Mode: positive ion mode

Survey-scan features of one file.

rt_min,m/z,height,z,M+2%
8.56,241.876,1.5e1,-,-
8.57,111.987,2.1e1,-,-
8.57,184.984,1.5e1,-,-
8.57,154.985,2.3e1,-,-
8.59,497.276,2.6e1,-,-
8.61,112.020,4.1e1,-,-
8.63,143.970,1.4e1,-,-
8.65,158.005,3.7e1,-,-
8.65,291.184,1.7e1,-,-
8.66,130.970,6.3e1,-,-
8.67,186.955,4.8e1,-,-
8.69,265.096,3.3e1,-,-
8.70,145.933,1.4e1,-,-
8.74,112.021,4.4e1,-,-
8.74,102.015,1.7e1,-,-
8.76,110.022,2.7e1,-,-
8.76,169.975,1.5e1,-,-
8.77,139.992,2.4e1,-,-
8.78,100.515,1.7e1,-,-
8.83,111.523,1.8e1,-,-
8.85,111.988,2.3e1,-,-
8.87,158.005,3.3e1,-,-
8.88,128.953,4.5e1,-,-
8.89,288.278,1.7e1,-,-
8.92,112.018,3.9e1,-,-
8.93,184.983,1.4e1,-,-
8.94,275.190,5.9e1,-,-
8.94,235.166,1.4e1,-,-
8.96,141.961,4.7e1,-,-
8.96,139.994,1.8e1,-,-
8.96,154.985,1.7e1,-,-
8.96,279.216,1.4e1,-,-
8.97,100.512,1.8e1,-,-
9.04,419.203,4.4e1,-,-
9.04,139.989,2.0e1,-,-
9.05,100.514,1.6e1,-,-
9.06,158.004,3.0e1,-,-
9.06,489.076,2.8e1,-,-
9.06,111.984,1.6e1,-,-
9.07,791.320,3.5e1,-,-
